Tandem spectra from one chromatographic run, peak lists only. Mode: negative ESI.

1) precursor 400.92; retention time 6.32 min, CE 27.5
m/z:294.87, abundance:86; m/z:295.92, abundance:3; m/z:377.87, abundance:7; m/z:378.90, abundance:2; m/z:387.10, abundance:2; m/z:400.83, abundance:100

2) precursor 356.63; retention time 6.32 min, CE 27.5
m/z:294.96, abundance:100; m/z:310.21, abundance:10; m/z:311.09, abundance:11; m/z:311.93, abundance:8; m/z:312.74, abundance:63; m/z:334.71, abundance:19; m/z:336.08, abundance:6; m/z:338.42, abundance:11; m/z:339.31, abundance:17; m/z:347.29, abundance:10

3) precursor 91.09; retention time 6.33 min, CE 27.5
m/z:59.06, abundance:6; m/z:60.96, abundance:1; m/z:70.94, abundance:5; m/z:88.92, abundance:3; m/z:91.00, abundance:100

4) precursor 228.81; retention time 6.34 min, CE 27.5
m/z:141.07, abundance:6; m/z:149.12, abundance:4; m/z:166.90, abundance:5; m/z:184.76, abundance:69; m/z:188.90, abundance:100; m/z:189.82, abundance:3; m/z:211.01, abundance:7

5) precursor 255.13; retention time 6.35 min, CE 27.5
m/z:194.97, abundance:3; m/z:210.17, abundance:2; m/z:210.99, abundance:3; m/z:235.65, abundance:4; m/z:236.87, abundance:100; m/z:237.92, abundance:6; m/z:239.97, abundance:3; m/z:255.13, abundance:21

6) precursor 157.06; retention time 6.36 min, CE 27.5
m/z:111.04, abundance:1; m/z:112.26, abundance:4; m/z:113.09, abundance:4; m/z:119.77, abundance:1; m/z:126.93, abundance:1; m/z:128.08, abundance:1; m/z:129.00, abundance:1; m/z:138.41, abundance:2; m/z:139.13, abundance:6; m/z:157.05, abundance:100

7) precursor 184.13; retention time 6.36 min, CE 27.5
m/z:68.98, abundance:14; m/z:88.92, abundance:72; m/z:109.02, abundance:23; m/z:122.91, abundance:13; m/z:138.98, abundance:100; m/z:140.08, abundance:25; m/z:141.14, abundance:41; m/z:153.16, abundance:13; m/z:164.91, abundance:76; m/z:166.09, abundance:38

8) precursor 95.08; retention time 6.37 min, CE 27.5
m/z:93.94, abundance:6; m/z:94.89, abundance:100

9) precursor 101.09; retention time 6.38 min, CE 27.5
m/z:56.93, abundance:13; m/z:100.91, abundance:100

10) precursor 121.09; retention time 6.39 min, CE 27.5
m/z:76.92, abundance:3; m/z:78.01, abundance:1; m/z:120.91, abundance:100

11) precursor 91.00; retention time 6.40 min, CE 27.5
m/z:59.00, abundance:5; m/z:70.97, abundance:6; m/z:89.00, abundance:3; m/z:90.96, abundance:100

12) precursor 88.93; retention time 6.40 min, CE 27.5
m/z:88.95, abundance:100

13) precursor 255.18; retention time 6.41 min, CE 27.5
m/z:236.14, abundance:8; m/z:236.87, abundance:100; m/z:238.04, abundance:5; m/z:246.00, abundance:3; m/z:254.99, abundance:19

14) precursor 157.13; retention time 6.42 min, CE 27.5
m/z:98.85, abundance:1; m/z:111.97, abundance:2; m/z:113.01, abundance:6; m/z:115.00, abundance:2; m/z:119.99, abundance:1; m/z:129.07, abundance:1; m/z:138.91, abundance:8; m/z:157.10, abundance:100

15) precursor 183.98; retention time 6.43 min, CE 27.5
m/z:68.95, abundance:10; m/z:89.01, abundance:33; m/z:108.89, abundance:12; m/z:121.03, abundance:9; m/z:138.96, abundance:100; m/z:140.03, abundance:10; m/z:141.08, abundance:14; m/z:153.13, abundance:10; m/z:165.07, abundance:67; m/z:166.06, abundance:12

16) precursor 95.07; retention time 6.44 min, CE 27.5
m/z:94.89, abundance:100

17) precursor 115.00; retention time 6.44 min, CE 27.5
m/z:70.91, abundance:2; m/z:96.97, abundance:3; m/z:114.99, abundance:100

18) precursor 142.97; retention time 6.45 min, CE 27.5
m/z:80.87, abundance:1; m/z:87.08, abundance:1; m/z:98.13, abundance:2; m/z:99.00, abundance:5; m/z:112.98, abundance:1; m/z:115.04, abundance:2; m/z:119.99, abundance:1; m/z:125.02, abundance:6; m/z:143.00, abundance:100

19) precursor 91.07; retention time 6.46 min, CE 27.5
m/z:58.94, abundance:8; m/z:70.97, abundance:6; m/z:88.94, abundance:3; m/z:90.93, abundance:100

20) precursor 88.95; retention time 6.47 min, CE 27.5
m/z:87.82, abundance:4; m/z:88.98, abundance:100

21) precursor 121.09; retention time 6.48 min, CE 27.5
m/z:77.01, abundance:3; m/z:77.92, abundance:1; m/z:120.92, abundance:100

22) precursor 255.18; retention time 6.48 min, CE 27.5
m/z:210.95, abundance:5; m/z:235.87, abundance:4; m/z:236.85, abundance:100; m/z:237.93, abundance:3; m/z:245.43, abundance:2; m/z:254.97, abundance:17

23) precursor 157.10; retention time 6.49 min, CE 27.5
m/z:86.57, abundance:2; m/z:95.10, abundance:1; m/z:99.08, abundance:1; m/z:111.08, abundance:1; m/z:113.05, abundance:11; m/z:127.89, abundance:1; m/z:138.37, abundance:2; m/z:139.08, abundance:5; m/z:157.05, abundance:100

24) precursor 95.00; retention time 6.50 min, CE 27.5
m/z:94.94, abundance:100

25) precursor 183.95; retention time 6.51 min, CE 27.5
m/z:88.95, abundance:72; m/z:92.90, abundance:17; m/z:101.01, abundance:19; m/z:108.89, abundance:32; m/z:124.93, abundance:31; m/z:137.23, abundance:15; m/z:139.02, abundance:100; m/z:139.90, abundance:15; m/z:154.28, abundance:19; m/z:165.05, abundance:95

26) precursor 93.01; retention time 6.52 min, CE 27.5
m/z:92.91, abundance:100

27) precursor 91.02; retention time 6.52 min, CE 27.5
m/z:59.05, abundance:5; m/z:70.93, abundance:7; m/z:88.90, abundance:6; m/z:91.07, abundance:100

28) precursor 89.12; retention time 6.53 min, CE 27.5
m/z:88.00, abundance:7; m/z:89.04, abundance:100

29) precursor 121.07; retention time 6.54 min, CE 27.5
m/z:76.95, abundance:3; m/z:120.97, abundance:100

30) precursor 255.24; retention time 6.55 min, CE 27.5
m/z:182.83, abundance:2; m/z:211.10, abundance:2; m/z:236.79, abundance:100; m/z:237.99, abundance:5; m/z:246.03, abundance:5; m/z:246.97, abundance:2; m/z:254.98, abundance:18

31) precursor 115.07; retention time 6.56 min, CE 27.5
m/z:59.03, abundance:1; m/z:71.02, abundance:1; m/z:96.92, abundance:1; m/z:115.04, abundance:100

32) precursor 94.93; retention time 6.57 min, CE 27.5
m/z:94.13, abundance:7; m/z:94.87, abundance:100

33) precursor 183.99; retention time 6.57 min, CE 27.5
m/z:88.92, abundance:68; m/z:109.13, abundance:28; m/z:124.98, abundance:17; m/z:136.96, abundance:11; m/z:139.06, abundance:100; m/z:141.14, abundance:16; m/z:147.24, abundance:10; m/z:154.96, abundance:13; m/z:165.01, abundance:69; m/z:166.10, abundance:20

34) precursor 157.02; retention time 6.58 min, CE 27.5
m/z:85.88, abundance:1; m/z:112.10, abundance:2; m/z:113.04, abundance:10; m/z:137.00, abundance:1; m/z:138.88, abundance:10; m/z:157.06, abundance:100

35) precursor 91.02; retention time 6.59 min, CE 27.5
m/z:59.05, abundance:6; m/z:70.95, abundance:8; m/z:88.89, abundance:5; m/z:90.97, abundance:100

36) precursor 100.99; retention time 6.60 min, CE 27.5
m/z:57.00, abundance:3; m/z:100.91, abundance:100

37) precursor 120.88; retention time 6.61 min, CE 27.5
m/z:77.03, abundance:2; m/z:120.96, abundance:100

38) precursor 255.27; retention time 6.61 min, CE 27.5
m/z:211.20, abundance:3; m/z:236.93, abundance:100; m/z:237.91, abundance:11; m/z:245.79, abundance:7; m/z:255.08, abundance:18

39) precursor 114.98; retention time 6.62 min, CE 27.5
m/z:70.93, abundance:2; m/z:96.99, abundance:1; m/z:115.12, abundance:100

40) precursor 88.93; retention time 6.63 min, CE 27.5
m/z:88.00, abundance:7; m/z:88.98, abundance:100

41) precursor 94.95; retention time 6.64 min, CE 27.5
m/z:94.88, abundance:100

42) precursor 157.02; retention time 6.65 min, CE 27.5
m/z:72.95, abundance:1; m/z:95.08, abundance:1; m/z:99.00, abundance:2; m/z:100.59, abundance:1; m/z:111.06, abundance:2; m/z:111.94, abundance:1; m/z:113.04, abundance:9; m/z:127.52, abundance:2; m/z:139.07, abundance:4; m/z:157.05, abundance:100

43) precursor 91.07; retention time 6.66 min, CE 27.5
m/z:59.01, abundance:6; m/z:70.98, abundance:10; m/z:88.98, abundance:4; m/z:90.96, abundance:100

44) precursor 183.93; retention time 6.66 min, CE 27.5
m/z:89.06, abundance:49; m/z:109.06, abundance:17; m/z:112.96, abundance:11; m/z:125.02, abundance:11; m/z:139.11, abundance:77; m/z:140.18, abundance:15; m/z:141.00, abundance:12; m/z:152.96, abundance:11; m/z:164.98, abundance:100; m/z:184.13, abundance:14

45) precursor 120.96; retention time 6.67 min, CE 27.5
m/z:77.01, abundance:3; m/z:92.87, abundance:1; m/z:120.88, abundance:100

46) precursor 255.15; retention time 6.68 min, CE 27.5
m/z:198.88, abundance:3; m/z:211.14, abundance:5; m/z:222.84, abundance:3; m/z:235.94, abundance:3; m/z:236.88, abundance:100; m/z:238.30, abundance:2; m/z:246.37, abundance:3; m/z:254.88, abundance:13

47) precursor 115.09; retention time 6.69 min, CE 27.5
m/z:71.03, abundance:1; m/z:97.06, abundance:1; m/z:115.08, abundance:100

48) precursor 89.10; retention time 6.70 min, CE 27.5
m/z:87.98, abundance:9; m/z:88.93, abundance:100

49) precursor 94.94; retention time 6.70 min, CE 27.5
m/z:94.08, abundance:9; m/z:94.92, abundance:100

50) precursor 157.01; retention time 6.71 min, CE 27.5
m/z:85.10, abundance:1; m/z:99.06, abundance:1; m/z:110.85, abundance:1; m/z:111.98, abundance:2; m/z:113.00, abundance:12; m/z:128.13, abundance:1; m/z:128.99, abundance:1; m/z:139.08, abundance:5; m/z:147.94, abundance:1; m/z:157.13, abundance:100

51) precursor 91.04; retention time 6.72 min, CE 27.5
m/z:59.03, abundance:7; m/z:71.05, abundance:8; m/z:88.87, abundance:3; m/z:90.97, abundance:100

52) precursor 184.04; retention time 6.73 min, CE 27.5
m/z:73.06, abundance:13; m/z:88.99, abundance:39; m/z:109.04, abundance:24; m/z:123.06, abundance:18; m/z:124.64, abundance:13; m/z:138.97, abundance:80; m/z:139.98, abundance:25; m/z:141.02, abundance:19; m/z:165.04, abundance:100; m/z:165.92, abundance:17

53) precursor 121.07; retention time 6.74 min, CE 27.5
m/z:77.05, abundance:2; m/z:92.98, abundance:1; m/z:120.91, abundance:100

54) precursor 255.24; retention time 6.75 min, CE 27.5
m/z:169.80, abundance:4; m/z:183.06, abundance:3; m/z:203.17, abundance:2; m/z:211.08, abundance:5; m/z:236.22, abundance:16; m/z:236.88, abundance:100; m/z:238.05, abundance:9; m/z:245.96, abundance:13; m/z:246.89, abundance:24; m/z:255.07, abundance:23

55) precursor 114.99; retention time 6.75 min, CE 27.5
m/z:58.99, abundance:1; m/z:70.89, abundance:2; m/z:96.78, abundance:2; m/z:114.99, abundance:100

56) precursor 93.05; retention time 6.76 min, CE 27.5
m/z:92.90, abundance:100

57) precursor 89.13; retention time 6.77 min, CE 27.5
m/z:87.99, abundance:10; m/z:88.89, abundance:100

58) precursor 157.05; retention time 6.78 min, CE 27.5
m/z:94.88, abundance:1; m/z:100.75, abundance:2; m/z:112.11, abundance:1; m/z:113.00, abundance:7; m/z:114.09, abundance:1; m/z:115.01, abundance:1; m/z:127.06, abundance:1; m/z:137.97, abundance:2; m/z:139.07, abundance:6; m/z:157.03, abundance:100

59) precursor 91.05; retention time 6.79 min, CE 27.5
m/z:58.96, abundance:6; m/z:70.95, abundance:9; m/z:88.91, abundance:3; m/z:90.99, abundance:100

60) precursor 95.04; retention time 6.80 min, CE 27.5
m/z:93.91, abundance:6; m/z:94.84, abundance:100

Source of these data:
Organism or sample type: Rattus norvegicus
Instrument: Thermo Q Exactive Orbitrap
Preparation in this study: Brain hemisphere flash frozen in liquid nitrogen; reversed phase ACE Excel 2 C18-PFP column (100 x 2.1 mm, 2 um); Thermo Q Exactive Orbitrap, positive and negative modes.
This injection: method: negative mode, reversed phase C18-PFP; material: brain tissue; chromatography: Reversed phase; ACE Excel 2 C18-PFP (100 x 2.1mm, 2um)
Study: Cocaine administration and withdrawal
Repository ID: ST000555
